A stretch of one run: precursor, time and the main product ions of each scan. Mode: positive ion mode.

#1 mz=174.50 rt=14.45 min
91.0514 22
105.0679 26
116.0606 33
121.0746 33
133.0609 26
135.0419 60
145.0965 25
149.0206 44
155.0751 22
158.0906 57
158.1529 100
159.1517 29
162.1049 26
170.0926 28

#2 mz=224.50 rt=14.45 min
135.0818 29
149.0240 88
151.0761 36
159.0658 63
161.1069 31
165.0547 26
173.0826 28
175.1479 34
189.1022 30
193.0887 63
195.1386 60
205.1592 100
217.1093 30
220.1853 59

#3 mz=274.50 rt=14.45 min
93.0700 3
121.0287 4
121.0644 6
133.0967 3
149.0237 100
150.0264 12
171.1390 3
193.1220 5
201.0485 4
205.0865 7
237.1508 6
238.1496 3
256.2993 6
270.2821 6

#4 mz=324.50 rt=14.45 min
109.1017 8
113.0609 23
147.1192 8
165.1648 10
189.1653 9
279.2340 100
280.2360 21
285.1906 15
297.2456 14
301.1545 8
302.2110 9
314.3422 25
315.3394 11
318.2968 10

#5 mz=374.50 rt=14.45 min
69.0329 2
105.0686 100
106.0722 8
113.0584 3
119.0488 4
121.0639 16
129.0533 3
147.0639 3
149.0237 2
267.1222 3
353.2072 3
369.1678 3

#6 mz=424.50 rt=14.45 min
105.0690 80
106.0731 11
121.0647 100
129.0551 16
147.0656 21
267.1229 33
268.1269 12
387.1796 47
388.1857 36
389.1875 12
409.1635 49
410.1672 18
414.3015 42
415.3075 12

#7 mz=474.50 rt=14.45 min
321.2577 11
339.2690 19
340.2724 9
341.0183 8
414.3023 100
415.3074 55
416.3091 11
429.0920 7
432.3120 22
433.3171 12
450.3255 20
451.3253 12
456.3298 14
472.3074 41

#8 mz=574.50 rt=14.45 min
180.1027 97
301.1568 72
303.1712 100
363.2940 33
446.1723 37
464.2884 74
468.2511 33
526.2360 43
546.1913 45
557.3107 32
559.2920 51
559.3610 37
569.1790 35
569.3141 34

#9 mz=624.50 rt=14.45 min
299.1389 47
355.0711 47
365.3195 29
383.3311 57
399.3253 46
559.3587 34
602.1535 40
609.3533 26
610.1818 100
611.1998 36
612.1843 35
613.3890 31
615.3116 46
617.2545 35

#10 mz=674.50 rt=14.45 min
165.1620 12
189.1622 9
207.1716 10
285.1869 40
302.2135 100
303.2171 29
329.1475 10
651.3472 52
652.3570 14
653.3463 20
656.2816 9
657.2357 13
661.2617 11
663.2842 24

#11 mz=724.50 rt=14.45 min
409.1602 100
410.1678 25
425.1334 89
701.2128 35
703.2017 26
703.3428 37
704.2069 23
711.4149 22
713.3828 21
717.2134 70
717.3486 23
718.2153 28
719.2299 39
720.2987 21

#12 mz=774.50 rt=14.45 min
105.0682 4
121.0640 2
267.1222 6
387.1805 56
388.1859 18
389.1834 3
404.2079 31
405.2088 9
409.1624 100
410.1659 36
411.1667 5
425.1339 7
759.2272 3
761.2201 2

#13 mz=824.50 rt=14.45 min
425.1354 100
426.1412 60
427.1388 35
428.1396 3
811.3094 3

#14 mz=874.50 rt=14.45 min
120.0813 39
136.0763 28
248.1238 17
398.1963 16
409.1625 44
410.1610 15
416.2135 39
425.1341 100
426.1391 28
702.3417 17
853.8076 18
854.3275 16
858.4515 15
859.4769 17

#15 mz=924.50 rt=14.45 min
120.0807 70
136.0752 41
147.0772 26
248.1248 36
288.1543 29
398.1987 34
416.2164 100
417.2159 24
488.2716 65
702.3445 51
816.4222 24
913.2213 24
915.9703 24
921.6144 24

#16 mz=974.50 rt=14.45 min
120.0803 44
136.0747 38
147.0752 28
248.1246 35
288.1534 29
398.2016 30
416.2119 100
417.2165 27
702.3392 56
963.8659 22
966.4539 24
971.1395 27
972.0198 25
972.2866 22

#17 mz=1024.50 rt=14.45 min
120.0801 27
136.0752 25
147.0761 26
248.1234 29
288.1550 36
398.2013 23
416.2123 100
417.2152 33
556.2670 18
702.3326 63
1007.4959 18
1019.4781 22
1020.5181 38
1022.9205 20

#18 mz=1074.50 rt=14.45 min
120.0810 17
136.0753 17
147.0755 15
248.1244 31
288.1539 34
398.2026 19
416.2138 100
417.2156 18
556.2647 14
645.3170 18
684.3299 13
702.3356 47
703.3428 15
815.4238 20

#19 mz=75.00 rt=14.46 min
50.0169 6
51.0260 5
53.0036 30
53.0383 6
56.0489 7
57.0339 10
59.0497 100
60.0607 14
61.0398 12
67.0562 4

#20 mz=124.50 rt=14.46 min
58.0653 58
59.0492 65
64.9253 16
65.0387 38
73.0658 32
77.0376 36
79.0558 17
91.0556 24
93.0366 17
93.0666 15
114.0731 16
117.0546 20
118.0858 100
121.0320 25

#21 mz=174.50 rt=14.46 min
91.0533 26
93.0657 24
107.0475 26
121.0671 38
133.0622 28
135.0444 40
145.1005 45
149.0211 69
152.1357 28
158.1510 100
159.0700 31
162.1088 28
163.0375 32
164.1100 29

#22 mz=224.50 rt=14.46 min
91.0548 29
95.0852 29
135.0804 26
149.0239 77
159.0648 49
175.1467 30
193.0874 47
193.1593 35
195.1364 63
205.1590 100
213.1466 34
217.1082 35
220.1822 51
221.1915 26

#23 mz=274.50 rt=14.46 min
57.0701 5
121.0296 3
121.0662 5
147.0693 4
149.0242 100
150.0264 9
193.1240 3
201.0474 5
205.0853 10
237.1500 7
241.1799 4
255.1771 4
256.3054 6
270.2829 3

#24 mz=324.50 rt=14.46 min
81.0702 8
113.0593 26
121.1016 12
163.0382 9
165.1644 10
169.1245 8
189.1619 9
261.2216 9
279.2310 100
280.2341 23
285.1931 24
297.2437 13
314.2721 11
314.3423 21

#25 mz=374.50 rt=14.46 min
69.0322 2
93.0688 2
105.0678 100
106.0719 9
113.0589 3
119.0486 4
121.0634 16
129.0532 3
147.0634 4
149.0222 3
267.1205 4
281.0983 3
353.2043 3

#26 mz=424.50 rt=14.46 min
105.0683 100
106.0719 13
121.0635 100
122.0667 12
129.0535 18
147.0642 23
267.1218 37
387.1776 55
388.1815 37
389.1830 11
409.1599 59
410.1636 19
414.2980 53
415.3010 14

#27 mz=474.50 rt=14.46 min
321.2554 13
339.2703 23
340.2726 11
341.0205 8
414.3024 100
415.3060 57
416.3082 11
432.3147 29
433.3125 12
445.1216 7
450.3255 28
451.3242 16
456.3342 9
472.3029 37

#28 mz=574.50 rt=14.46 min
180.0999 80
301.1554 45
303.1719 100
464.2831 45
468.2460 40
526.2351 28
528.1808 27
554.3391 26
557.3038 34
558.4170 37
562.2927 31
566.3207 27
569.1829 30
571.3093 27

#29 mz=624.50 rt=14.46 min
299.1345 43
355.0679 66
365.3162 34
383.3299 62
399.3235 55
559.3607 42
601.2791 32
602.1495 62
603.1492 35
610.1779 100
611.1823 56
612.1810 46
613.2919 61
615.3074 49

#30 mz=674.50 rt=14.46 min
165.1641 15
285.1883 40
302.2162 100
303.2171 21
329.1534 11
409.1718 11
425.1327 10
429.0872 12
651.3517 54
652.3510 29
653.3387 17
661.2592 20
663.2679 31
670.3924 11

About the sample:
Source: Homo sapiens
MS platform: TripleTOF 5600+
Method: SWATH positive mode
Clinical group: NASH with hepatocellular carcinoma
Material: serum
Data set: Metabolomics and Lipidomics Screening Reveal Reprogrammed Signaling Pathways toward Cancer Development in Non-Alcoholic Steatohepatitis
